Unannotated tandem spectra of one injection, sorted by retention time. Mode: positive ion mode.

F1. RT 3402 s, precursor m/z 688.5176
321.2648 47
350.3940 66
364.3806 100
406.4136 46
431.3242 16
433.1714 13
596.5745 39
613.7128 62
614.7128 21

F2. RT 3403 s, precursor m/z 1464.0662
577.4112 5
579.5133 3
604.7632 12
692.5435 11
718.8821 8
719.6530 42
730.6815 25
732.6749 100
733.6986 43
742.7864 7
744.6297 26
745.6700 46
746.6669 46
758.9259 5
760.6582 25
770.6414 15
772.1070 35
901.5549 15
915.6398 21
916.2603 5
943.6726 10
944.5165 9
969.8259 4
1446.1057 8

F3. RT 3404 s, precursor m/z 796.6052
183.9975 100
184.9823 18
186.0617 3
391.2839 4
613.9472 5
737.5619 12
740.2698 3

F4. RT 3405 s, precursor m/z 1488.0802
129.1245 3
135.1138 4
184.0704 100
246.8645 3
265.2497 5
293.2229 4
325.2620 3
427.9804 4
461.4086 3
603.5255 91
645.7531 3
762.9626 3
786.5825 4
844.7131 4
1150.4349 4
1246.3411 4
1268.8273 5
1297.5050 8
1298.1101 14
1429.4441 4

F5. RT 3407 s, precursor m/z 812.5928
183.9933 100
185.0915 17
186.0122 10
207.9602 15
605.6895 11
627.5953 21
632.6268 4
714.6917 4
725.6362 10
752.6328 4
753.7252 8

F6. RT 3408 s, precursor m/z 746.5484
184.0706 100
185.0742 14
186.0749 4
605.5318 18

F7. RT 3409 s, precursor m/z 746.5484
184.0200 11
603.6851 10
604.7421 31
605.5858 100

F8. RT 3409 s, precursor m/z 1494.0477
706.5232 3
707.6732 6
708.7073 4
732.5922 23
733.5907 48
734.6144 100
735.6120 17
747.6584 7
748.6825 13
760.6313 88
761.6729 38
762.6646 17
774.6349 14
775.6805 14
776.6046 5
787.1124 4
787.7126 9
788.6421 4
943.7887 5
944.7197 6
1435.1926 13

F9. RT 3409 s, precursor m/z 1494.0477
706.7415 14
707.6783 14
719.6825 3
721.7083 3
732.7155 88
733.6481 100
734.6423 53
744.6779 6
746.7469 13
747.6576 16
748.7065 8
759.8511 5
760.6508 97
761.6265 67
762.6461 12
774.7509 17
775.7561 13
786.7111 13
787.7474 20
916.7562 4
943.7506 14
944.7803 12
1434.2007 10
1435.2354 7

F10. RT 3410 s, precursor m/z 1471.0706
603.4708 26
621.9407 5
708.4877 13
736.6062 36
744.5720 8
745.7712 100
761.5457 23
762.6550 9
778.1033 17
806.8922 4
891.6405 6
1285.6714 6
1453.8514 60

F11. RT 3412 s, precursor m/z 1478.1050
692.6017 32
706.7291 5
717.6782 5
718.6428 100
732.7048 30
733.6250 17
734.7302 12
744.7196 33
745.7067 18
746.6888 5
747.6135 6
758.7322 6
759.8384 7
760.6326 68
761.6523 5
774.7234 12
786.7413 33
800.8250 9
901.8246 6
943.8335 7
969.6683 6
1419.2069 9

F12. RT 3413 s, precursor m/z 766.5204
184.0397 4
625.5724 38
643.5822 7
668.6323 3
707.6141 14
723.5151 100
724.5829 7
748.8157 3

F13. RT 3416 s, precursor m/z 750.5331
91.0531 11
93.0687 13
95.0844 12
97.0636 3
105.0685 10
107.0842 8
109.0998 5
117.0684 8
119.0840 15
121.0995 10
129.0529 6
129.0681 4
131.0837 11
133.0993 10
135.1149 5
145.0991 9
147.1147 7
157.0989 4
159.1145 6
161.1302 4
171.1143 4
173.1299 4
184.0705 21
185.0746 3
185.1298 3
201.1608 5
203.1763 3
266.2805 12
294.3117 8
359.2532 38
361.2688 8
364.2562 24
387.2843 100
392.2870 16

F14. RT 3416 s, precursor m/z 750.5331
184.1243 4
185.0520 4
359.3506 16
360.3300 5
364.3400 100
365.2867 14
387.2747 32
388.3662 7
390.3596 9
392.3300 83
393.3402 15
609.7705 4
706.6906 4
732.6899 25
733.6719 16

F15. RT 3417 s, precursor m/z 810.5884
184.0792 9
618.7111 8
630.6364 100
632.7715 11
648.7406 40
751.6346 3

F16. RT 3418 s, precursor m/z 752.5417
91.0530 18
93.0686 18
94.0720 8
95.0844 20
97.0998 7
105.0683 15
107.0840 13
109.0999 9
117.0680 8
119.0839 20
120.0873 8
121.0993 16
122.1030 8
131.0838 14
133.0994 11
145.0994 9
147.1140 9
159.1138 8
184.0704 13
266.2802 15
267.2825 11
359.2525 16
360.2562 28
361.2606 19
363.2837 31
364.2559 19
365.2593 17
366.2624 11
387.2838 46
388.2874 100
389.2902 69
390.2718 11
392.2850 9
393.2890 12
394.2930 8
611.5305 12

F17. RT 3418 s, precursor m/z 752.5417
184.0456 16
186.1261 7
285.0275 3
359.0777 3
364.3499 90
365.3222 31
387.4352 15
388.3819 20
389.6776 8
391.2594 11
392.4324 99
393.3569 15
394.6926 31
466.4983 14
468.4606 6
597.7231 10
611.6398 57
627.5839 28
649.3915 10
690.6135 15
693.6252 82
708.7209 41
733.6733 100
734.8186 43

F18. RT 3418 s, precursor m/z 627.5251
91.0531 25
93.0687 15
95.0843 40
97.0635 4
97.0999 14
105.0685 20
107.0841 9
109.0998 23
111.1153 7
117.0683 9
119.0840 27
121.0995 11
123.1152 12
129.0681 4
131.0837 11
133.0993 22
135.1150 5
137.1306 7
143.0834 4
145.0991 7
147.1148 10
157.0989 5
159.1142 4
161.1303 6
171.1143 7
175.1456 4
185.1294 3
203.1764 24
267.2643 7
269.2223 5
341.3004 100
395.3098 11
627.5251 36

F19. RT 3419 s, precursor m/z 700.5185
95.0843 10
97.0999 4
109.0997 7
121.0994 5
123.1151 4
129.0528 6
133.0993 4
161.1303 3
245.2227 7
263.2328 4
266.2803 13
309.2382 3
311.2537 8
337.2690 100
339.2844 3
364.2561 21

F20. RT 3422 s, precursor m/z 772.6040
184.0115 100
185.0265 24
186.0949 7
631.6084 23
649.5623 3
729.5312 37

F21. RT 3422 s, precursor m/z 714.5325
95.0843 8
97.0999 5
109.0997 5
121.0994 6
135.1149 6
149.1303 3
251.2333 3
278.2800 3
280.2962 3
292.2955 7
311.2538 6
325.2693 100
337.2691 43
339.2845 43
376.2559 6
378.2715 7
390.2715 15

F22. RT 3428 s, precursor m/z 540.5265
316.4973 5
522.6061 100

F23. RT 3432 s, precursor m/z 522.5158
95.0843 3
97.0999 1
109.0997 2
123.1152 1
184.0707 2
256.2599 24
266.2804 10
280.2600 1
284.2907 15
504.5064 6
522.5161 100

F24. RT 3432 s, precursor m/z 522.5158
184.1467 47
256.2858 11
504.4518 100
505.4001 10

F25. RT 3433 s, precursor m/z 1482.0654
124.9977 5
184.0703 100
185.0740 20
186.0735 3
204.0829 3
264.2647 11
1263.6748 5
1297.6605 6

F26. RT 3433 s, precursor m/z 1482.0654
366.0963 5
612.6650 14
616.8775 15
630.6731 37
647.0093 3
720.6387 6
721.7009 4
762.8621 4
803.6371 9
936.9008 3
954.9159 29
956.0349 3
995.9318 7
1116.9286 100
1157.8458 5
1279.0670 13
1319.9746 28
1438.2549 5

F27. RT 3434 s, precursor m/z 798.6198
184.1121 100
185.0668 8
186.1015 5
462.4962 14
558.6160 4
589.4880 11
591.6249 5
737.8583 11
739.6140 65
751.6019 43
755.6025 49
757.0590 17
767.2253 8

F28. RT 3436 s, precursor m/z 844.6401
184.0963 23
339.2661 5
341.3314 6
389.3932 3
456.5331 8
489.4680 8
506.2776 4
566.3575 5
606.5248 8
661.5160 7
685.9492 10
689.7844 14
703.7515 16
784.6078 22
785.5605 100
787.0322 6
826.7216 9
827.3438 4

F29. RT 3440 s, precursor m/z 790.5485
120.9643 7
164.0058 12
184.0704 100
185.0738 19
186.0747 20
187.0781 4
627.5243 4
649.5058 22

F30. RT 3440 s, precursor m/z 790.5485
166.1134 3
184.1135 33
187.1813 3
434.9868 7
465.4709 8
506.2089 6
591.4764 6
605.7004 86
609.6671 8
610.6952 9
627.6445 6
649.6735 100
667.6366 9
731.6805 33
747.5859 69
772.6166 13

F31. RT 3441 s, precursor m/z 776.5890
184.0299 100
185.0365 35
186.1486 4
390.3888 23
416.3211 16
505.2860 10
678.9066 25

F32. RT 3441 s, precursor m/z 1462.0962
718.6440 79
719.5800 6
732.6357 12
742.6765 4
743.6815 8
744.6644 100
745.6843 5
758.6780 11
901.7098 8
927.8340 8
1403.3467 6

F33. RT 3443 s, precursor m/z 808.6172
146.9796 16
184.0704 100
603.5252 7
625.5067 14
749.4982 4

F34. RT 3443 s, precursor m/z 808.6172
184.1056 12
625.6745 14
749.5505 100
750.4421 5

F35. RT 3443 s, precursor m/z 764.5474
119.0838 3
184.0704 100
185.0740 14
186.0748 13
187.0781 3
280.2962 3
361.2686 8
378.2708 5
387.2838 24
404.2867 3

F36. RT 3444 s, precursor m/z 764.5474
184.1141 56
185.1292 9
280.2219 4
349.4240 6
361.2369 4
378.2565 100
379.2936 5
387.3681 52
390.7316 5
404.3093 94
463.4031 5
497.5567 5
504.6696 5
569.2228 4
572.6654 4
666.5566 4
667.6299 4
705.7124 9
737.7219 3
746.6411 24
756.8120 3

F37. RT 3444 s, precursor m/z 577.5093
93.0685 6
95.0843 56
97.0999 24
107.0840 5
109.0997 36
111.0794 2
111.1153 10
121.0995 19
123.1151 18
125.1305 2
135.1148 20
137.1306 8
139.1094 2
149.1302 9
151.1456 6
153.1247 2
163.1457 3
165.1613 4
177.1617 2
237.2186 2
239.2331 13
247.2380 9
265.2487 20
313.2695 2
577.5101 100

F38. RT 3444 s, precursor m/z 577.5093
123.1411 21
149.0863 13
151.1580 21
168.1636 12
201.1743 11
207.7540 8
221.1742 38
239.2342 98
265.2130 81
275.2869 11
293.1414 12
319.3498 20
321.2539 4
337.4031 20
339.2978 10
406.7056 6
503.4669 33
531.6147 15
532.4214 9
556.6089 12
559.4799 100
573.3873 5

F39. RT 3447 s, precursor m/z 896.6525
283.2766 18
306.1265 4
405.3998 15
462.2301 3
491.3809 9
492.2352 11
504.1962 7
518.4374 37
589.6376 11
592.6155 9
614.3851 16
626.2969 15
637.0656 39
640.4243 10
713.6757 17
819.5598 11
836.7118 100
837.5983 15
879.1639 30

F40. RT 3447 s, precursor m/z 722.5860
184.0707 100
185.0742 24
186.0749 11

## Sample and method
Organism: Homo sapiens
MS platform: LTQ Orbitrap Velos
Study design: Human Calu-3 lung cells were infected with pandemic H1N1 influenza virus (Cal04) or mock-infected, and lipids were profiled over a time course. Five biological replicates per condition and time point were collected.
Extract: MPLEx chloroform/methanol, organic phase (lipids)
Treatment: pandemic H1N1 influenza virus (Cal04)
Material: cultured lung cells, lipid extract
Strain: Calu-3
Time: 36 h
Method: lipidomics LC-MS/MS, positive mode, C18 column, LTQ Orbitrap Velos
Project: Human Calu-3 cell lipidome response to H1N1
